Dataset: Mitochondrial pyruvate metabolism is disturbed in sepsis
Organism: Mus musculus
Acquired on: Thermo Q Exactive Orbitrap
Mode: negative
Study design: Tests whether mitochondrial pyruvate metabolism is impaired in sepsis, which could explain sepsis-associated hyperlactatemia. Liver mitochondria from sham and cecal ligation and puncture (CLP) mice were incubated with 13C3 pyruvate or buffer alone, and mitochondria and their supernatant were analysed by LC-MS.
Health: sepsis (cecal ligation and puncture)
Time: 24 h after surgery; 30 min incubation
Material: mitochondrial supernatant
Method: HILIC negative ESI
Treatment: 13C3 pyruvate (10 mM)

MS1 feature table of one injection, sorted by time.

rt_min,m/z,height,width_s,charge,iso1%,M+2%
24.81,303.199,3.9e5,54,-,-,-
24.81,371.189,3.0e5,13,-,-,-
24.82,244.174,5.2e5,17,-,-,-
24.83,266.139,2.0e6,30,-,-,-
24.83,267.178,1.4e6,86,-,-,-
24.83,267.207,7.0e5,20,-,-,-
24.84,302.196,2.0e6,75,-,-,-
24.84,157.051,3.7e5,50,-,-,-
24.85,285.253,6.6e5,34,-,-,-
24.85,411.121,6.2e5,12,-,-,-
24.85,334.177,4.3e5,35,-,-,-
24.85,241.144,3.5e5,18,-,-,-
24.86,267.142,3.3e5,26,-,-,-
24.87,300.208,3.8e5,11,-,-,-
24.88,255.207,6.3e5,18,-,-,-
24.88,239.111,4.3e5,13,-,-,-
24.88,158.107,3.9e5,23,-,-,-
24.88,183.102,3.2e5,54,-,-,-
24.89,243.170,3.8e6,17,-,-,-
24.89,324.143,8.6e5,16,-,-,-
24.89,348.156,3.1e5,22,-,-,-
24.90,315.227,7.1e5,20,-,-,-
24.91,313.183,6.7e5,63,-,-,-
24.92,238.108,3.5e6,13,-,-,-
24.92,296.149,1.6e6,26,-,-,-
24.93,142.095,3.5e6,21,-,-,-
24.93,340.174,6.8e5,65,-,-,-
24.93,556.360,5.7e5,14,-,-,-
24.94,312.180,4.1e6,63,-,-,-
24.95,138.092,6.9e5,16,-,-,-
24.95,209.118,6.8e5,33,-,-,-
24.95,220.097,6.3e5,21,-,-,-
24.96,297.152,3.0e5,14,-,-,-
24.98,306.133,6.2e5,12,-,-,-
24.98,323.196,4.0e5,53,-,-,-
24.99,375.277,1.2e6,30,1,20,-
24.99,94.981,7.0e5,76,-,-,-
24.99,100.926,3.2e5,44,-,-,-
24.99,339.299,4.3e6,31,-,-,-
25.01,509.359,1.9e6,17,1,31,-
25.01,341.206,7.3e5,75,-,-,-
25.01,237.160,4.6e5,39,-,-,-
25.01,402.296,3.2e5,12,-,-,-
25.02,347.232,1.6e6,17,-,-,-
25.02,574.386,3.6e5,10,-,-,-
25.02,152.072,3.3e5,102,-,-,-
25.03,268.154,4.7e6,25,1,15,-
25.03,229.163,1.8e6,29,-,-,-
25.03,282.198,6.8e5,20,-,-,-
25.03,253.167,5.6e5,18,-,-,-
25.03,312.144,3.5e5,46,-,-,-
25.03,483.307,3.4e5,25,-,-,-
25.03,367.258,3.2e5,20,-,-,-
25.04,236.095,4.5e5,13,-,-,-
25.04,427.317,4.2e5,30,-,-,-
25.04,377.274,4.1e5,30,-,-,-
25.04,143.127,3.0e5,14,-,-,-
25.05,329.206,1.0e6,23,-,-,-
25.05,321.180,6.4e5,13,-,-,-
25.05,156.106,3.3e5,13,-,-,-
25.06,254.175,5.0e6,20,-,-,-
25.06,128.072,7.8e5,29,-,-,-
25.06,144.111,6.3e5,17,-,-,-
25.06,114.020,3.0e5,29,-,-,-
25.07,407.254,4.8e5,17,-,-,-
25.07,348.235,3.9e5,14,-,-,-
25.07,199.145,3.9e5,28,-,-,-
25.07,315.199,3.2e5,47,-,-,-
25.09,281.194,8.5e6,23,-,-,-
25.09,318.182,9.8e5,23,-,-,-
25.09,277.191,4.7e5,25,-,-,-
25.09,356.078,3.1e5,10,-,-,-
25.10,225.149,5.5e5,16,-,-,-
25.10,178.124,3.9e5,33,-,-,-
25.10,336.180,3.4e5,63,-,-,-
25.11,143.108,6.3e6,20,-,-,-
25.11,153.092,6.6e5,27,-,-,-
25.12,393.201,3.2e5,11,-,-,-
25.12,253.199,3.1e5,10,-,-,-
25.13,354.190,2.6e6,14,1,22,-
25.13,255.179,7.3e5,17,-,-,-
25.14,325.175,3.4e5,20,-,-,-
25.16,413.264,6.1e5,26,-,-,-
25.16,522.355,5.9e5,17,-,-,-
25.16,227.139,3.0e5,13,-,-,-
25.16,345.201,3.0e5,17,-,-,-
25.17,113.024,1.9e6,439,-,-,-
25.17,252.196,1.5e6,34,-,-,-
25.17,280.154,9.4e5,76,-,-,-
25.17,187.134,4.1e5,16,-,-,-
25.17,294.134,4.0e5,12,-,-,-
25.17,343.222,3.3e5,36,-,-,-
25.18,338.159,3.7e5,14,-,-,-
25.18,227.176,3.2e5,61,-,-,-
25.19,134.025,3.1e5,25,-,-,-
25.20,239.176,5.8e5,17,-,-,-
25.22,222.113,1.5e6,28,-,-,-
25.22,367.295,7.8e5,33,-,-,-
25.22,271.202,3.1e5,17,-,-,-
25.22,86.061,3.0e5,38,-,-,-
